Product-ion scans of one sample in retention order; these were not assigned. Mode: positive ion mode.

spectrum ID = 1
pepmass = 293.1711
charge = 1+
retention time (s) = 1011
Product m/z;Abundance
264.191;26
262.283;13
248.759;16
239.045;29
188.091;49
160.134;100
158.962;76
122.058;26
96.922;36
90.977;82
//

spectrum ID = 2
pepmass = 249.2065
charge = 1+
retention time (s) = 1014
Product m/z;Abundance
209.197;9
208.167;17
198.931;61
172.902;7
172.859;81
137.056;49
113.058;40
97.065;86
80.945;73
69.070;100
//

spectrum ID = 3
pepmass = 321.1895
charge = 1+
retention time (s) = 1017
Product m/z;Abundance
303.242;38
291.158;20
275.075;46
248.902;18
236.095;20
225.098;48
221.860;31
193.120;38
164.922;49
145.015;100
//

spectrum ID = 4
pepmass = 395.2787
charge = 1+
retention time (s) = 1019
Product m/z;Abundance
365.202;34
355.659;36
320.290;100
277.143;95
253.047;60
223.094;72
208.101;66
183.012;90
135.002;81
60.079;57
//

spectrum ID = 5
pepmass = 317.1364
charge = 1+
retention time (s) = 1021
Product m/z;Abundance
317.134;100
272.892;58
257.265;51
256.264;66
213.190;50
180.150;41
176.999;39
175.011;69
133.104;48
95.084;74
//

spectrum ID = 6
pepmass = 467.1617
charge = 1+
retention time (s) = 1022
Product m/z;Abundance
467.168;100
409.249;11
330.883;11
184.068;8
140.040;15
129.984;12
126.051;8
124.939;9
114.102;12
89.059;15
//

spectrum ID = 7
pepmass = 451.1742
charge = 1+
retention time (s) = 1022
Product m/z;Abundance
451.173;100
421.206;12
348.962;11
319.079;12
308.985;12
303.191;12
303.111;11
231.058;18
183.060;10
80.947;12
//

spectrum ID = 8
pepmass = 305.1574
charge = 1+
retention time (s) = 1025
Product m/z;Abundance
305.157;100
293.114;8
275.162;12
270.221;7
253.194;8
234.032;5
221.121;12
189.110;6
115.886;8
93.071;11
//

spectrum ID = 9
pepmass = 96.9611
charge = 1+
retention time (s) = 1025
Product m/z;Abundance
81.050;5
81.035;32
80.999;9
80.973;100
//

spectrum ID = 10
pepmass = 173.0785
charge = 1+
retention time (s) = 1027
Product m/z;Abundance
147.080;38
146.083;43
145.070;17
96.959;30
93.079;20
93.069;37
85.945;51
80.949;79
70.064;83
70.052;100
//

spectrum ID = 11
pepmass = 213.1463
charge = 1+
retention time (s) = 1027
Product m/z;Abundance
154.975;11
140.958;78
140.916;82
124.968;27
118.918;69
114.986;63
107.116;11
104.998;100
99.082;67
85.100;38
//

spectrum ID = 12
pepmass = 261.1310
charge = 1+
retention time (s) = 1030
Product m/z;Abundance
261.131;100
247.120;3
244.152;8
206.852;4
151.833;2
133.064;14
116.072;8
111.858;4
97.065;7
96.077;7
//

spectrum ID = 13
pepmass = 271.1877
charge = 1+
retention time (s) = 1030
Product m/z;Abundance
271.189;100
267.060;4
241.125;13
193.096;15
186.222;22
163.110;21
95.084;18
86.962;7
84.959;16
71.086;39
//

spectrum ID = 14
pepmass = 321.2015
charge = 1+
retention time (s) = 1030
Product m/z;Abundance
321.202;100
291.188;12
263.009;38
214.911;15
186.909;16
148.047;28
145.017;53
84.079;66
80.949;12
79.053;26
//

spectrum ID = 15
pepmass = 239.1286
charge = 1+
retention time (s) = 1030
Product m/z;Abundance
239.126;66
199.174;8
183.101;9
179.185;25
152.036;27
123.080;71
113.060;100
109.101;71
95.084;38
74.098;22
//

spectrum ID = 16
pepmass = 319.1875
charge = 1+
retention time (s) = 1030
Product m/z;Abundance
302.251;21
301.173;17
204.109;49
203.104;100
195.097;19
151.033;18
146.107;23
141.957;42
95.085;16
85.064;41
//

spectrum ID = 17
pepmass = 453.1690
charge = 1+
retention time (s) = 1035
Product m/z;Abundance
453.168;100
404.158;18
396.289;14
395.122;39
385.080;14
371.839;13
321.144;18
261.142;17
216.917;21
140.919;15
//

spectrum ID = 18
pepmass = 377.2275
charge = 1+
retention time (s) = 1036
Product m/z;Abundance
377.227;100
360.183;33
345.200;61
322.204;26
320.187;53
315.201;36
307.118;71
274.061;30
268.149;32
182.995;25
//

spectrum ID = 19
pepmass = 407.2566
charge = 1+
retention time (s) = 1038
Product m/z;Abundance
391.241;100
363.214;37
333.162;48
294.901;35
293.099;35
278.973;45
275.201;31
167.116;34
145.048;56
141.110;55
//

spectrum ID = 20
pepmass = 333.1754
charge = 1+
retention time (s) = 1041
Product m/z;Abundance
315.199;100
303.192;69
233.190;31
219.094;51
184.892;34
173.130;37
133.061;42
129.054;69
123.078;91
122.098;44
//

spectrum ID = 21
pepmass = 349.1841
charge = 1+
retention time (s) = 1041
Product m/z;Abundance
349.184;100
217.020;23
213.107;12
211.094;13
201.129;10
156.992;12
139.014;14
138.062;12
123.042;11
80.946;12
//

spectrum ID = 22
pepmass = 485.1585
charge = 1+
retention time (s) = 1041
Product m/z;Abundance
455.343;61
423.751;82
403.054;73
399.800;63
239.123;100
237.160;49
199.967;61
197.076;87
195.098;100
81.069;69
//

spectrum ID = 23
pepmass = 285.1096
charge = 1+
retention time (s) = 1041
Product m/z;Abundance
242.241;52
200.039;100
191.108;63
175.101;75
160.046;60
150.014;67
125.093;57
120.965;85
104.071;47
80.947;50
//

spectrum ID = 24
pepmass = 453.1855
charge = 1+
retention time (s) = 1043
Product m/z;Abundance
453.187;100
436.126;4
380.291;4
364.905;4
319.150;3
260.969;5
179.067;4
167.067;4
155.106;3
132.986;5
//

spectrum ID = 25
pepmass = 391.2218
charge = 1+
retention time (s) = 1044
Product m/z;Abundance
359.216;38
346.235;37
341.168;59
263.155;100
256.942;87
149.044;61
107.047;58
97.990;35
73.027;40
71.084;71
//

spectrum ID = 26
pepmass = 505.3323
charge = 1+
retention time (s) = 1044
Product m/z;Abundance
505.332;100
494.591;34
461.249;26
431.275;14
391.825;22
303.083;15
222.932;12
218.923;25
212.940;16
111.043;29
//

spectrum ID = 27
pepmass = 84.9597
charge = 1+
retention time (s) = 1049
Product m/z;Abundance
79.265;9
79.206;6
68.092;5
68.049;100
//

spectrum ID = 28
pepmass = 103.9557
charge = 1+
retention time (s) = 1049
Product m/z;Abundance
80.100;4
80.075;6
80.048;80
62.981;68
62.929;100
//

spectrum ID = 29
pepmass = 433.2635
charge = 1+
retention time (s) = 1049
Product m/z;Abundance
366.277;18
365.277;100
328.824;8
308.273;18
307.276;12
302.868;8
267.835;9
262.212;28
241.235;9
81.070;13
//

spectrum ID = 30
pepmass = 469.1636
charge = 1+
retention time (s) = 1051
Product m/z;Abundance
451.283;57
423.225;37
395.305;45
351.250;48
183.062;81
181.080;100
147.910;96
129.988;40
123.113;48
62.983;79
//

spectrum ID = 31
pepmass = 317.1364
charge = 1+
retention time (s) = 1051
Product m/z;Abundance
303.270;29
277.143;33
257.264;92
256.259;100
245.074;61
227.178;55
203.103;51
191.101;89
97.063;61
89.061;90
//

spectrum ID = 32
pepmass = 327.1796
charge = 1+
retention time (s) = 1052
Product m/z;Abundance
267.918;46
251.128;49
232.087;42
207.096;38
202.826;100
199.110;46
195.098;49
183.137;62
129.988;83
124.992;62
//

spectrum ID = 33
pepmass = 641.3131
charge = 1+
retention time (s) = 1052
Product m/z;Abundance
641.313;100
604.016;7
569.250;9
568.796;9
560.075;6
436.969;15
362.888;10
305.933;7
294.238;6
226.950;12
//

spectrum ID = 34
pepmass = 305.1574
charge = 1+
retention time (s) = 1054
Product m/z;Abundance
305.158;100
245.144;7
232.969;6
219.022;3
191.064;8
181.854;5
136.920;4
116.003;8
115.076;7
90.976;15
//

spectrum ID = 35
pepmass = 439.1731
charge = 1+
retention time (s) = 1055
Product m/z;Abundance
439.172;51
407.137;55
363.173;100
323.257;86
220.936;87
207.133;53
152.079;61
137.051;57
77.038;56
62.981;74
//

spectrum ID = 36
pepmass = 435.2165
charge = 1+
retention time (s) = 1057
Product m/z;Abundance
388.203;61
361.227;60
332.255;100
303.876;66
302.889;85
237.045;83
164.036;65
141.014;63
124.111;61
80.947;41
//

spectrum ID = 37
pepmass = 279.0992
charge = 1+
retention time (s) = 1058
Product m/z;Abundance
261.180;31
206.150;7
195.136;20
165.205;12
165.092;14
125.057;35
123.079;13
90.975;32
82.943;9
80.949;100
//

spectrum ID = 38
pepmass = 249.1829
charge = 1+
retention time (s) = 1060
Product m/z;Abundance
249.182;30
239.222;15
165.112;59
158.960;52
149.022;16
83.014;100
82.947;10
73.065;86
//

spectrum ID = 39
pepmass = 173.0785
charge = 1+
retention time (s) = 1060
Product m/z;Abundance
161.119;56
146.079;88
145.074;34
143.083;55
132.965;52
98.956;16
97.062;13
96.960;100
90.977;28
75.024;27
//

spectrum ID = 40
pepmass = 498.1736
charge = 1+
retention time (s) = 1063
Product m/z;Abundance
453.186;57
452.179;100
451.171;37
423.172;12
304.125;15
226.950;50
179.069;12
158.962;23
139.036;18
90.977;14
//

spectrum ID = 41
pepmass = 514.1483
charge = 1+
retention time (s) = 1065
Product m/z;Abundance
479.067;11
470.158;18
469.153;45
468.154;100
438.143;24
325.142;12
303.887;9
195.100;10
173.963;9
170.151;9
//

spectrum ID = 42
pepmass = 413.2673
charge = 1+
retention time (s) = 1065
Product m/z;Abundance
382.200;16
340.224;14
315.003;12
302.141;17
279.837;13
210.932;14
199.029;16
180.025;15
119.087;100
90.974;12
//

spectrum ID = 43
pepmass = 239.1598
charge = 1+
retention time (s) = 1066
Product m/z;Abundance
177.023;21
154.959;64
154.948;79
149.166;8
149.132;66
107.120;3
107.084;41
95.117;11
95.086;100
71.049;36
//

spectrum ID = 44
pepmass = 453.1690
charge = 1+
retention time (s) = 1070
Product m/z;Abundance
453.168;100
393.187;1
87.058;1
//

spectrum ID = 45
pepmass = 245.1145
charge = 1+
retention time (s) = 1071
Product m/z;Abundance
233.044;31
184.866;23
161.095;63
160.992;12
141.109;13
135.117;67
117.002;100
111.080;12
98.974;61
73.027;28
//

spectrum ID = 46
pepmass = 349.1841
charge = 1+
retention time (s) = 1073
Product m/z;Abundance
349.182;100
334.139;6
225.094;8
214.918;8
194.063;3
179.064;3
148.127;5
142.991;19
137.094;15
97.027;15
//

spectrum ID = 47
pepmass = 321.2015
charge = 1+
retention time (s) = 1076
Product m/z;Abundance
321.202;100
280.292;14
250.909;23
244.898;20
181.944;20
180.101;16
179.107;28
146.935;14
145.016;17
97.039;20
//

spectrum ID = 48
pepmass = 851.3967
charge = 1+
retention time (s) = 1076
Product m/z;Abundance
670.767;4
580.806;5
579.110;5
439.197;13
438.197;24
437.191;100
408.142;6
306.895;6
266.965;6
90.976;5
//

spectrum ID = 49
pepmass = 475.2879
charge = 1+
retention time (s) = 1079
Product m/z;Abundance
475.287;100
351.146;7
219.138;11
215.086;8
162.076;18
120.088;15
96.089;8
90.976;17
80.947;17
60.082;41
//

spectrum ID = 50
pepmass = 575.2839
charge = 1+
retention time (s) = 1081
Product m/z;Abundance
575.284;100
569.308;7
471.330;8
453.749;5
441.788;13
426.753;8
262.927;5
232.061;10
226.949;6
89.059;5
//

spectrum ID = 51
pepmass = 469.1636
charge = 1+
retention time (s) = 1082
Product m/z;Abundance
469.160;86
376.846;75
353.150;79
342.902;90
222.119;64
171.141;58
137.092;62
133.085;69
85.100;68
81.070;100
//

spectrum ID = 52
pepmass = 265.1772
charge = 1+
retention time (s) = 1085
Product m/z;Abundance
265.179;11
247.151;32
207.138;12
190.121;17
184.880;25
183.830;21
111.013;100
85.998;30
84.962;43
67.048;18
//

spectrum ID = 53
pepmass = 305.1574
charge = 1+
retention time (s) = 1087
Product m/z;Abundance
305.156;100
288.078;3
212.237;2
210.160;3
173.131;2
142.990;3
130.999;9
92.056;3
90.976;7
80.057;2
//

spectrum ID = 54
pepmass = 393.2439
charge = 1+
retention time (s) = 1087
Product m/z;Abundance
378.303;17
361.231;100
335.305;31
305.168;54
214.918;34
189.086;53
110.107;19
87.080;42
82.942;17
81.068;65
//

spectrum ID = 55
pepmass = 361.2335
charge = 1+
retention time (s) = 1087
Product m/z;Abundance
331.137;16
224.909;8
203.103;10
186.015;6
184.889;20
167.035;32
158.957;19
123.081;27
96.089;30
90.976;100
//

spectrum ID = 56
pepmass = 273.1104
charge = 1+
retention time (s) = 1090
Product m/z;Abundance
227.846;10
214.097;69
198.896;96
191.894;10
170.928;51
140.991;36
121.066;12
113.904;48
99.851;10
69.032;100
//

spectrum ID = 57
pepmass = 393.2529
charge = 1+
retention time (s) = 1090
Product m/z;Abundance
363.217;24
362.240;34
361.232;100
285.183;30
243.084;27
197.977;25
182.033;32
123.967;37
123.039;54
82.945;61
//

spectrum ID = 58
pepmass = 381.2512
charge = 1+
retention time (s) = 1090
Product m/z;Abundance
381.247;69
349.229;39
282.980;53
279.153;79
240.228;51
211.090;47
199.855;100
120.090;98
100.075;88
87.042;88
//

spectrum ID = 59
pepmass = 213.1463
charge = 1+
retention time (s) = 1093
Product m/z;Abundance
170.102;24
141.145;2
106.066;7
91.019;2
90.977;37
72.045;100
//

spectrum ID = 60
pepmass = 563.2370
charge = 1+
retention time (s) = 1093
Product m/z;Abundance
563.237;100
546.256;5
392.973;7
387.999;6
358.850;7
301.142;8
292.909;5
290.923;6
219.100;10
103.061;8
//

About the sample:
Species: Homo sapiens
Mass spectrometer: 6540 Q-TOF LC/MS
Treatment: anti-CD3/CD28 antibodies
Material: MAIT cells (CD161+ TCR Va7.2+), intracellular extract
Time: 16 h
Data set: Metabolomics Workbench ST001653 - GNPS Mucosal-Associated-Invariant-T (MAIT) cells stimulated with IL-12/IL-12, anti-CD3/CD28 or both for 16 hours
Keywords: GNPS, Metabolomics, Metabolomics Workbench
